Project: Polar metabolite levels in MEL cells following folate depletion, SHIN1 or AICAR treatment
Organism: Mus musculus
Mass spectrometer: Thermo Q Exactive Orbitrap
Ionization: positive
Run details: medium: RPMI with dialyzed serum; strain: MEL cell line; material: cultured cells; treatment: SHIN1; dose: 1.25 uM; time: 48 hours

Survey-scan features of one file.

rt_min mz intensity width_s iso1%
8.46 390.096 4.2e5 10 -
8.46 245.077 4.1e5 27 -
8.46 171.040 3.8e5 25 -
8.46 218.048 3.8e5 9 -
8.46 336.078 3.7e5 13 11
8.46 280.072 3.6e5 13 -
8.46 441.121 3.5e5 11 -
8.46 373.088 3.4e5 18 -
8.46 458.077 3.4e5 9 -
8.46 301.103 3.2e5 20 -
8.46 463.032 3.1e5 8 -
8.46 352.055 2.8e5 14 -
8.46 223.027 2.7e5 14 -
8.46 272.088 2.7e5 15 -
8.46 227.103 2.7e5 18 -
8.46 124.039 2.5e5 9 -
8.46 315.119 2.3e5 14 -
8.46 335.109 2.3e5 20 -
8.46 464.134 2.2e5 11 -
8.48 293.098 6.9e5 19 5
8.48 382.115 5.3e5 15 6
8.48 273.072 5.1e5 14 -
8.48 259.006 4.9e5 10 -
8.50 122.085 2.0e6 14 -
8.50 139.119 1.3e6 9 -
8.50 192.109 1.2e6 16 -
8.50 182.081 1.0e6 18 -
8.50 278.087 9.9e5 20 11
8.50 257.077 9.3e5 17 16
8.50 271.093 8.5e5 9 -
8.50 351.104 8.1e5 15 -
8.50 176.114 7.8e5 11 -
8.50 213.088 7.2e5 25 -
8.50 248.077 6.5e5 27 -
8.50 159.077 5.3e5 16 -
8.50 141.066 4.1e5 50 -
8.50 199.072 4.1e5 32 -
8.50 122.027 4.0e5 11 -
8.50 157.061 3.8e5 23 -
8.50 122.081 3.5e5 20 -
8.50 338.108 3.0e5 23 -
8.50 303.082 2.9e5 19 -
8.50 245.113 2.8e5 16 -
8.50 104.111 2.5e5 9 -
8.50 392.119 2.4e5 20 -
8.52 260.161 5.2e5 11 -
8.54 201.016 1.9e6 11 -
8.54 130.050 1.5e6 23 -
8.54 319.023 1.5e6 15 9
8.54 302.053 1.5e6 16 -
8.54 250.092 9.7e5 17 -
8.54 190.071 8.1e5 18 -
8.54 143.082 8.1e5 14 -
8.54 111.055 7.5e5 18 -
8.54 325.031 7.4e5 9 -
8.54 574.095 7.2e5 14 -
8.54 214.032 6.0e5 27 -
8.54 215.067 4.6e5 20 -
8.54 346.125 4.2e5 16 10
8.54 259.093 3.9e5 16 -
8.54 318.027 3.8e5 15 -
8.54 222.998 3.8e5 9 -
8.54 167.082 3.8e5 20 -
8.54 319.077 3.6e5 15 -
8.54 400.126 3.5e5 17 -
8.54 288.071 3.2e5 11 -
8.54 307.114 3.1e5 10 -
8.54 215.103 2.9e5 9 -
8.54 142.050 2.9e5 25 -
8.54 289.103 2.7e5 23 -
8.54 466.137 2.7e5 10 -
8.54 323.109 2.3e5 26 -
8.54 169.061 2.3e5 14 -
8.56 372.141 4.7e5 15 8
8.56 348.140 3.2e5 16 -
8.56 291.082 2.8e5 20 -
8.58 201.051 2.0e6 11 -
8.58 407.094 1.7e6 10 19
8.58 446.054 1.0e6 9 -
8.58 342.079 9.5e5 10 -
8.58 298.077 8.7e5 11 -
8.58 349.077 7.0e5 11 -
8.58 265.112 7.0e5 24 -
8.58 501.055 6.9e5 9 -
8.58 194.066 6.8e5 16 -
8.58 284.077 6.5e5 17 -
8.58 247.140 4.8e5 14 -
8.58 330.130 4.7e5 11 -
8.58 398.093 4.5e5 18 8
8.58 495.140 4.4e5 17 -
8.58 282.118 4.1e5 13 -
8.58 144.982 4.0e5 20 -
8.58 264.072 4.0e5 18 -
8.58 291.119 3.7e5 32 -
8.58 161.056 3.6e5 20 -
8.58 302.087 3.5e5 22 -
8.58 355.075 3.4e5 9 -
8.58 250.056 3.3e5 13 -
8.58 268.067 3.3e5 15 -
8.58 308.091 3.2e5 19 -
8.58 246.061 3.2e5 23 -
8.58 290.087 3.2e5 16 -
8.58 260.077 3.1e5 33 -
8.58 372.056 3.1e5 9 -
8.58 276.035 3.1e5 8 -
8.58 262.092 3.0e5 27 -
8.58 231.061 2.7e5 14 -
8.58 356.119 2.5e5 16 -
8.58 366.140 2.4e5 26 -
8.58 420.075 2.2e5 11 -
8.58 155.082 2.2e5 11 -
8.58 390.067 2.2e5 11 -
8.58 395.048 2.1e5 8 -
8.60 334.077 1.9e6 11 17
8.60 369.114 1.3e6 30 15
8.60 261.072 6.9e5 15 -
8.60 363.121 5.6e5 9 24
8.60 274.103 5.2e5 23 -
8.60 319.114 5.1e5 17 7
8.60 263.000 4.3e5 8 -
8.60 258.060 3.2e5 12 -
8.60 263.076 3.1e5 14 -
8.60 318.081 3.0e5 14 -
8.60 312.038 2.7e5 9 -
8.60 402.067 2.5e5 7 -
8.60 274.056 2.3e5 17 -
8.60 312.093 2.2e5 11 -
8.61 709.074 2.0e6 9 -
8.61 175.024 2.0e6 9 -
8.61 204.051 2.0e6 9 -
8.61 232.043 1.9e6 11 -
8.61 89.035 1.9e6 18 -
8.61 717.062 1.9e6 9 -
8.61 160.024 1.8e6 14 -
8.61 210.061 1.8e6 11 -
8.61 178.035 1.6e6 14 -
8.61 229.082 1.5e6 16 -
8.61 258.045 1.4e6 8 -
8.61 374.070 1.3e6 25 19
8.61 146.045 1.3e6 14 -
8.61 162.040 1.3e6 16 -
8.61 313.034 1.2e6 8 -
8.61 245.066 1.1e6 14 -
8.61 180.051 1.1e6 11 -
8.61 176.056 1.0e6 9 -
8.61 191.067 9.5e5 25 -
8.61 719.059 9.3e5 9 -
8.61 307.082 8.9e5 8 -
8.61 225.072 8.5e5 11 -
8.61 236.077 8.3e5 23 -
8.61 290.056 8.2e5 8 -
8.61 183.077 7.9e5 16 -
8.61 156.029 7.8e5 20 -
8.61 177.044 7.4e5 9 -
8.61 172.024 6.8e5 23 -
8.61 164.056 6.7e5 9 -
8.61 157.013 6.5e5 9 -
8.61 128.034 6.2e5 30 -
8.61 158.045 6.1e5 18 -
8.61 144.029 6.0e5 14 -
8.61 177.051 5.8e5 16 -
8.61 179.041 5.7e5 9 -
8.61 206.066 5.4e5 16 -
8.61 200.056 5.4e5 25 -
8.61 707.076 5.1e5 9 -
8.61 212.056 4.9e5 14 -
8.61 189.040 4.8e5 11 -
8.61 153.066 4.7e5 16 -
8.61 218.066 4.7e5 25 -
8.61 229.035 4.6e5 9 -
8.61 212.085 4.6e5 16 -
8.61 391.054 4.5e5 9 -
8.61 140.034 4.3e5 11 -
8.61 201.040 4.1e5 11 -
8.61 266.087 4.0e5 23 -
8.61 111.008 3.9e5 7 -
8.61 213.095 3.8e5 14 -
8.61 287.045 3.7e5 8 -
8.61 188.056 3.7e5 16 -
8.61 230.066 3.7e5 46 -
8.61 117.018 3.6e5 11 -
8.61 182.045 3.6e5 16 -
8.61 189.051 3.4e5 11 -
8.61 329.008 3.4e5 7 -
8.61 211.072 3.3e5 16 -
8.61 270.082 3.2e5 16 -
8.61 220.095 3.0e5 11 -
8.61 322.077 3.0e5 22 -
8.61 252.072 2.8e5 7 -
8.61 152.072 2.7e5 16 -
8.61 389.057 2.7e5 7 -
8.61 331.030 2.6e5 7 -
8.61 295.114 2.5e5 27 -
8.61 146.081 2.4e5 30 -
8.61 116.034 2.3e5 16 -
8.63 336.054 1.3e6 9 -
8.63 285.047 7.2e5 9 -
8.63 342.044 6.8e5 10 -
8.63 393.051 4.7e5 8 -
8.63 283.050 3.0e5 8 -
